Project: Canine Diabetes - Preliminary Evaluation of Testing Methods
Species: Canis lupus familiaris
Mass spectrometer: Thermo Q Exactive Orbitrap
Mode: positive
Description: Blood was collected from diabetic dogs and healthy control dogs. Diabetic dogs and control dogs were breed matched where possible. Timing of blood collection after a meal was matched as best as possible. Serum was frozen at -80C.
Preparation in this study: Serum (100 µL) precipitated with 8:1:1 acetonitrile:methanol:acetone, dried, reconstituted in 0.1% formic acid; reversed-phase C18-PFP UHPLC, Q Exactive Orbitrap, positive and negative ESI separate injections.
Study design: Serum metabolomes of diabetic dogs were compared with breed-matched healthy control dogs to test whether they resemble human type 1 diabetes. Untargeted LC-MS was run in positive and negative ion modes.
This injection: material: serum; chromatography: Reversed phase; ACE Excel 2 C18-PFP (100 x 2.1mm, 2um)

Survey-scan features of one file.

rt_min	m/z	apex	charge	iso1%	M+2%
0.80	203.0146	6.9e5	-	-	-
0.80	131.0561	5.3e5	-	-	-
0.80	148.0961	4.8e5	-	-	-
0.80	190.0247	2.6e5	-	-	-
0.80	86.0600	2.1e5	-	-	-
0.80	138.0238	2.0e5	-	-	-
0.80	248.9464	1.9e5	-	-	-
0.80	231.0829	1.7e5	-	-	-
0.80	137.5265	8.7e5	-	-	-
0.80	178.0246	4.1e5	-	-	-
0.80	119.5157	2.4e5	-	-	-
0.80	113.0233	2.4e5	-	-	-
0.80	149.0341	2.3e5	-	-	-
0.80	317.0943	2.2e5	-	-	-
0.80	136.5074	2.0e5	-	-	-
0.81	128.5212	1.3e6	-	-	-
0.81	310.1123	9.1e5	-	-	-
0.81	113.0318	5.9e5	-	-	-
0.81	140.0292	5.5e5	-	-	-
0.81	148.0378	5.4e5	-	-	-
0.81	160.0478	4.9e5	-	-	-
0.81	227.0602	2.4e5	-	-	-
0.81	175.9983	2.2e5	-	-	-
0.81	257.0457	3.4e5	-	-	-
0.81	99.0552	3.1e5	-	-	-
0.81	177.1592	2.4e5	-	-	-
0.81	141.0711	2.3e5	-	-	-
0.81	260.0580	8.2e5	2	19	-
0.81	178.0891	4.0e5	-	-	-
0.81	407.0712	2.4e5	-	-	-
0.81	105.0673	1.8e5	-	-	-
0.82	189.0226	3.8e5	-	-	-
0.82	229.0699	3.2e5	-	-	-
0.82	83.0491	2.9e5	-	-	-
0.82	377.0375	2.6e5	-	-	-
0.82	230.0720	2.3e5	-	-	-
0.82	237.1071	2.1e5	-	-	-
0.82	147.0360	2.0e5	-	-	-
0.82	222.0965	2.0e5	-	-	-
0.82	73.0396	1.9e5	-	-	-
0.82	91.0274	1.9e5	-	-	-
0.82	252.0676	1.8e5	-	-	-
0.82	181.5380	1.7e5	-	-	-
0.82	111.0439	1.0e6	1	9	-
0.82	177.0865	9.7e5	-	-	-
0.82	154.0164	4.8e5	-	-	-
0.82	105.1039	4.6e5	-	-	-
0.82	160.0964	4.5e5	-	-	-
0.82	328.1049	3.6e5	-	-	-
0.82	151.0275	3.0e5	-	-	-
0.82	274.0808	2.2e5	-	-	-
0.82	361.0646	2.1e5	-	-	-
0.82	247.0417	2.0e5	-	-	-
0.82	271.0559	1.9e5	-	-	-
0.82	383.0614	1.9e5	-	-	-
0.82	225.1073	1.8e5	-	-	-
0.82	245.1795	1.8e5	-	-	-
0.82	373.1071	1.7e5	-	-	-
0.82	212.5481	1.7e5	-	-	-
0.82	139.5194	2.5e5	-	-	-
0.82	147.0357	1.9e5	-	-	-
0.82	148.0427	1.7e5	-	-	-
0.83	274.0681	8.3e5	2	26	-
0.83	115.0868	7.3e5	-	-	-
0.83	191.1020	6.5e5	-	-	-
0.83	204.5619	5.2e5	-	-	-
0.83	143.5433	4.2e5	-	-	-
0.83	353.1007	2.5e5	-	-	-
0.83	141.0358	2.3e5	-	-	-
0.83	111.0804	1.9e5	-	-	-
0.83	130.5141	1.8e5	-	-	-
0.83	192.0348	1.3e6	2	15	-
0.83	81.0334	1.0e6	-	-	-
0.83	152.0467	8.4e5	-	-	-
0.83	413.0954	7.7e5	1	17	-
0.83	243.1827	5.0e5	-	-	-
0.83	213.5672	3.9e5	-	-	-
0.83	192.0459	3.0e5	-	-	-
0.83	263.9919	2.6e5	-	-	-
0.83	382.0543	2.5e5	-	-	-
0.83	258.0939	2.3e5	-	-	-
0.83	196.0633	2.0e5	-	-	-
0.83	188.0911	2.0e5	-	-	-
0.83	176.0598	1.9e5	-	-	-
0.83	177.0407	1.8e5	-	-	-
0.83	127.1115	1.7e5	-	-	-
0.83	134.0444	1.1e6	-	-	-
0.83	275.1340	1.1e6	1	11	-
0.83	102.0549	1.0e6	-	-	-
0.83	122.5278	9.6e5	-	-	-
0.83	226.0551	7.9e5	-	-	-
0.83	173.0416	4.6e5	-	-	-
0.83	156.0263	4.3e5	-	-	-
0.83	114.0549	3.8e5	-	-	-
0.83	111.0551	3.4e5	-	-	-
0.83	254.9708	2.9e5	-	-	-
0.83	193.0540	2.8e5	-	-	-
0.83	246.1804	2.6e5	-	-	-
0.83	204.0293	2.3e5	-	-	-
0.83	142.0610	2.2e5	-	-	-
0.83	419.0389	2.1e5	-	-	-
0.83	214.0648	2.1e5	-	-	-
0.83	206.0254	2.1e5	-	-	-
0.83	255.0445	2.0e5	-	-	-
0.83	248.1234	2.0e5	-	-	-
0.83	155.0281	1.9e5	-	-	-
0.83	235.0384	1.8e5	-	-	-
0.84	147.0649	1.3e6	-	-	-
0.84	264.9996	1.1e6	-	-	-
0.84	231.0103	8.0e5	-	-	-
0.84	168.5333	2.3e5	-	-	-
0.84	193.0353	2.0e5	-	-	-
0.84	100.0326	1.8e5	-	-	-
0.84	262.1023	1.7e5	-	-	-
0.84	191.0181	3.1e5	-	-	-
0.85	139.1114	1.9e5	-	-	-
0.85	137.0803	8.5e5	-	-	-
0.85	205.0814	5.2e5	-	-	-
0.85	133.0494	5.0e5	-	-	-
0.85	127.0751	3.7e5	-	-	-
0.85	119.0695	3.2e5	-	-	-
0.85	154.0263	1.9e5	-	-	-
0.85	298.1120	1.7e5	-	-	-
0.85	159.0621	3.5e5	-	-	-
0.85	111.0199	2.6e5	-	-	-
0.85	235.0917	2.5e5	-	-	-
0.85	245.1238	2.1e5	-	-	-
0.85	117.5358	1.9e5	-	-	-
0.85	81.5205	6.8e5	-	-	-
0.85	134.0266	5.9e5	-	-	-
0.85	211.0429	5.6e5	-	-	-
0.85	266.1229	5.4e5	-	-	-
0.85	112.0502	4.7e5	-	-	-
0.85	160.0342	4.3e5	-	-	-
0.85	91.0275	3.8e5	-	-	-
0.85	200.0228	3.4e5	-	-	-
0.85	221.1128	2.7e5	-	-	-
0.85	273.0475	2.2e5	-	-	-
0.85	258.1185	2.0e5	-	-	-
0.86	257.0734	1.3e6	1	11	-
0.86	365.1044	3.5e5	-	-	-
0.86	198.0250	2.9e5	-	-	-
0.86	206.1127	1.9e5	-	-	-
0.86	246.1438	5.4e5	-	-	-
0.86	188.1022	3.4e5	-	-	-
0.86	151.0470	3.2e5	-	-	-
0.86	103.0500	4.8e5	-	-	-
0.86	88.0756	4.0e5	-	-	-
0.87	172.9563	3.7e5	-	-	-
0.87	149.9401	2.8e5	-	-	-
0.87	82.0263	2.1e5	-	-	-
0.87	217.1540	5.0e5	1	12	-
0.87	199.0626	2.1e5	-	-	-
0.87	91.0275	5.2e5	-	-	-
0.87	278.0797	3.5e5	-	-	-
0.87	112.0616	1.9e5	-	-	-
0.87	138.0677	1.7e5	-	-	-
0.88	254.1490	1.1e6	1	15	-
0.88	249.1550	7.1e5	1	13	-
0.88	139.5307	2.9e5	-	-	-
0.88	183.1123	2.1e5	-	-	-
0.88	193.1541	1.0e6	1	8	-
0.88	106.0861	1.2e6	1	5	-
0.88	158.9611	1.1e6	-	-	-
0.88	181.1540	3.8e5	-	-	-
0.88	145.0349	1.8e5	-	-	-
0.89	154.0583	9.8e5	1	5	-
0.89	263.1454	3.9e5	-	-	-
0.89	138.0785	8.0e5	-	-	-
0.89	70.0125	7.9e5	-	-	-
0.89	122.0190	4.5e5	-	-	-
0.89	207.1446	4.4e5	-	-	-
0.89	98.0574	3.7e5	-	-	-
0.89	88.0392	3.2e5	-	-	-
0.89	176.9715	2.5e5	-	-	-
0.89	162.0756	1.3e6	1	5	-
0.89	136.0424	1.0e6	-	-	-
0.89	183.0759	9.2e5	1	12	-
0.90	245.1347	4.4e5	-	-	-
0.90	120.0235	3.7e5	-	-	-
0.90	207.1697	3.2e5	-	-	-
0.90	231.1444	2.7e5	-	-	-
0.90	100.0288	2.6e5	-	-	-
0.90	104.0340	3.0e5	-	-	-
0.90	144.9918	2.0e5	-	-	-
0.90	214.0507	1.8e5	-	-	-
0.91	143.0814	3.5e5	-	-	-
0.91	131.0814	3.0e5	-	-	-
0.91	81.5205	9.2e5	-	-	-
0.91	152.0219	3.3e5	-	-	-
0.91	90.0912	3.2e5	-	-	-
0.91	157.1221	2.5e5	-	-	-
0.91	164.0368	2.5e5	-	-	-
0.91	274.1175	2.5e5	-	-	-
0.91	173.0916	1.8e5	-	-	-
0.91	245.1601	1.8e5	-	-	-
0.92	130.0861	9.9e5	-	-	-
0.92	70.0125	8.8e5	-	-	-
0.92	206.0878	7.5e5	-	-	-
0.92	86.0712	3.5e5	-	-	-
0.92	136.5072	2.4e5	-	-	-
0.92	134.5211	1.9e5	-	-	-
0.92	128.5209	7.1e5	-	-	-
0.92	143.5262	6.7e5	-	-	-
0.92	123.5941	5.1e5	-	-	-
0.92	198.0181	3.8e5	-	-	-
0.92	125.0959	2.8e5	-	-	-
0.92	71.0240	1.7e5	-	-	-
0.92	123.0440	1.7e5	-	-	-
0.92	142.0244	1.1e6	-	-	-
0.92	211.0432	8.9e5	-	-	-
0.92	191.1021	3.9e5	-	-	-
0.92	152.5839	2.2e5	-	-	-
0.92	298.1753	2.2e5	-	-	-
0.92	243.1445	1.8e5	-	-	-
0.92	243.0030	1.7e5	-	-	-
0.92	157.0856	1.7e5	-	-	-
0.92	79.5195	1.7e5	-	-	-
0.93	143.0562	5.6e5	-	-	-
0.93	184.0599	3.6e5	-	-	-
0.93	137.5262	3.5e5	-	-	-
0.93	140.0288	2.1e5	-	-	-
0.93	70.0126	1.0e6	-	-	-
0.93	186.0870	2.3e5	-	-	-
0.93	200.9952	2.2e5	-	-	-
0.93	184.0939	1.1e6	1	8	-
0.93	139.0625	4.1e5	-	-	-
0.93	299.1594	2.4e5	-	-	-
0.94	130.0079	3.5e5	-	-	-
0.94	205.0811	2.6e5	-	-	-
0.94	132.0034	2.2e5	-	-	-
0.94	323.2167	9.1e5	1	14	-
0.94	163.1095	7.1e5	-	-	-
0.94	116.9661	2.8e5	-	-	-
0.94	116.1066	1.7e5	-	-	-
0.94	109.1011	1.7e5	-	-	-
0.94	150.0139	4.2e5	-	-	-
0.94	70.0648	2.5e5	-	-	-
0.94	127.0722	2.1e5	-	-	-
0.94	180.9894	1.8e5	-	-	-
0.95	97.0759	3.6e5	-	-	-
0.95	143.1065	3.0e5	-	-	-
0.95	126.0219	4.1e5	-	-	-
0.95	190.0140	2.0e5	-	-	-
0.95	168.0322	9.9e5	1	4	-
0.96	176.1044	4.2e5	-	-	-
0.96	223.9881	2.0e5	-	-	-
0.96	127.0500	8.1e5	1	6	-
0.96	184.9851	6.8e5	1	8	38
0.96	129.1021	5.9e5	1	7	-
0.96	115.0753	4.4e5	-	-	-
0.96	196.0634	3.2e5	-	-	-
0.96	205.0015	2.8e5	-	-	-
0.96	111.0392	2.7e5	-	-	-
0.96	136.5494	2.5e5	-	-	-
0.96	97.0760	1.9e5	-	-	-
0.96	70.0648	5.1e5	-	-	-
0.96	158.0026	4.4e5	-	-	-
0.96	259.0594	2.6e5	-	-	-
0.96	125.0414	2.5e5	-	-	-
0.96	108.5364	2.4e5	-	-	-
0.96	72.0808	1.8e5	-	-	-
0.97	162.0603	1.9e5	-	-	-
0.97	214.1293	2.1e5	-	-	-
0.97	118.5257	3.9e5	-	-	-
0.97	201.0614	2.7e5	-	-	-
0.97	186.9559	2.6e5	-	-	-
0.97	104.0341	2.1e5	-	-	-
0.97	245.1601	1.7e5	-	-	-
0.98	100.0328	3.5e5	-	-	-
0.98	219.0970	1.9e5	-	-	-
0.98	162.9972	1.8e5	-	-	-
0.98	154.0836	2.5e5	-	-	-
0.98	143.0312	1.8e5	-	-	-
0.98	184.0713	1.2e6	1	8	-
0.98	109.5204	4.9e5	-	-	-
0.98	282.1177	4.2e5	1	12	-
0.99	103.0389	8.0e5	1	4	-
0.99	181.0527	1.9e5	-	-	-
0.99	156.0415	1.8e5	-	-	-
1.00	167.0913	2.3e5	-	-	-
1.00	231.0106	2.0e5	-	-	-
1.00	233.1238	8.0e5	1	8	-
1.01	113.0709	3.1e5	-	-	-
1.01	185.0303	3.1e5	-	-	-
1.01	239.1231	2.7e5	-	-	-
1.01	142.0473	1.1e6	1	4	3
1.01	159.0761	1.9e5	-	-	-
1.01	165.1230	2.4e5	-	-	-
1.01	166.0837	2.1e5	-	-	-
1.03	217.0679	6.5e5	1	8	-
1.03	146.5386	6.3e5	-	-	-
1.03	212.1123	5.2e5	1	8	-
1.03	158.0448	3.1e5	-	-	-
1.03	109.0317	3.1e5	-	-	-
1.03	187.0710	2.0e5	-	-	-
1.03	229.1290	5.1e5	1	9	-
1.03	137.5334	2.4e5	-	-	-
1.05	128.0705	1.1e6	1	7	-
1.05	189.1230	8.0e5	1	9	-
1.05	143.0813	4.4e5	-	-	-
1.05	146.0446	6.8e5	1	5	-
1.05	146.0810	2.6e5	-	-	-
1.05	128.0341	2.6e5	-	-	-
1.05	125.0709	2.5e5	-	-	-
1.05	125.5154	1.8e5	-	-	-
1.05	148.0183	1.7e5	-	-	-
1.05	128.0191	4.1e5	-	-	-
1.06	116.5101	3.3e5	-	-	-
1.06	157.0105	2.1e5	-	-	-
1.07	148.0602	9.2e5	1	6	-
1.07	138.5995	4.6e5	-	-	-
1.07	145.1085	1.7e5	-	-	-
1.07	129.0258	9.1e5	-	-	-
1.07	117.5180	5.2e5	-	-	-
1.07	106.0499	2.2e5	-	-	-
1.07	123.0259	1.7e5	-	-	-
1.07	167.0911	5.4e5	1	6	9
1.07	295.0951	3.5e5	1	13	-
1.07	130.0498	3.3e5	-	-	-
1.07	112.0281	2.0e5	-	-	-
1.08	175.0710	1.2e6	1	6	-
1.08	126.0661	8.1e5	-	-	-
1.08	226.1095	4.6e5	-	-	-
1.08	212.1488	1.8e5	-	-	-
1.08	139.5220	2.0e5	-	-	-
1.09	81.5206	7.8e5	-	-	-
1.09	249.1073	4.4e5	-	-	-
1.09	284.1699	2.1e5	-	-	-
1.09	134.9866	1.8e5	-	-	-
1.09	182.0560	1.7e5	-	-	-
1.10	298.1312	1.2e6	1	14	-
1.10	131.1176	9.4e5	-	-	-
1.10	197.0528	4.8e5	-	-	-
1.10	292.1496	1.8e5	-	-	-
1.10	162.0500	4.8e5	-	-	-
1.11	220.0488	2.1e5	-	-	-
1.11	319.1166	4.3e5	-	-	-
1.11	390.1897	4.0e5	1	19	-
1.11	218.0103	3.2e5	-	-	-
1.11	73.0778	2.2e5	-	-	-
1.11	273.1111	1.9e5	-	-	-
1.11	202.0382	9.1e5	-	-	-
1.11	203.0518	5.0e5	-	-	-
1.11	100.0753	3.8e5	-	-	-
1.11	143.9586	2.1e5	-	-	-
1.12	101.0598	9.7e5	-	-	-
1.12	235.1648	2.9e5	-	-	-
1.12	81.5206	9.1e5	-	-	-
1.12	89.0345	3.0e5	-	-	-
1.12	148.0962	7.6e5	-	-	-
1.12	125.0024	1.7e5	-	-	-
1.13	121.0276	1.8e5	-	-	-
1.13	205.1180	3.1e5	-	-	-
1.13	205.0016	2.4e5	-	-	-
1.13	231.0969	2.1e5	-	-	-
1.14	217.1178	8.3e5	1	9	-
1.14	109.5207	5.6e5	-	-	-
1.14	118.5255	2.7e5	-	-	-
1.14	160.0964	9.9e5	1	7	-
1.15	129.1020	8.4e5	1	7	-
1.15	126.9981	2.1e5	-	-	-
1.15	99.0032	1.9e5	-	-	-
1.15	180.0684	1.8e5	-	-	-
1.15	126.0662	2.3e5	-	-	-
1.15	148.0602	2.1e5	-	-	-
1.15	139.9820	6.5e5	-	-	-
1.16	128.0816	6.1e5	1	5	-
1.16	242.1128	2.2e5	-	-	-
1.17	104.0705	6.2e5	1	4	-
1.17	126.0521	2.7e5	-	-	-
1.17	176.1026	7.2e5	1	7	-
1.17	124.5257	4.0e5	-	-	-
1.18	173.0917	3.0e5	-	-	-
1.18	168.0863	2.7e5	-	-	-
1.18	140.0232	2.1e5	-	-	-
1.18	149.0281	1.7e5	-	-	-
1.19	146.0810	6.7e5	-	-	-
1.19	142.0861	1.7e5	-	-	-
1.19	140.0317	7.3e5	-	-	-
1.19	100.0392	3.3e5	-	-	-
1.19	188.0914	2.0e5	-	-	-
1.19	203.1133	8.1e5	1	7	-
1.19	110.0123	6.9e5	-	-	-
1.19	128.9857	5.8e5	-	-	-
1.19	76.0393	4.0e5	-	-	-
1.19	162.0757	1.7e5	-	-	-
1.20	74.0235	1.2e6	-	-	-
1.20	170.0784	9.6e5	-	-	-
1.20	155.0282	5.8e5	-	-	-
1.20	174.0758	5.3e5	-	-	-
1.20	187.1073	5.1e5	-	-	-
1.20	255.1080	5.1e5	1	10	-
1.20	219.0170	4.4e5	-	-	-
1.20	119.5193	4.1e5	-	-	-
1.20	190.9633	3.8e5	-	-	-
1.20	104.0220	3.1e5	-	-	-
1.20	131.0273	3.1e5	-	-	-
1.20	85.5096	3.0e5	-	-	-
1.20	110.9752	2.7e5	-	-	-
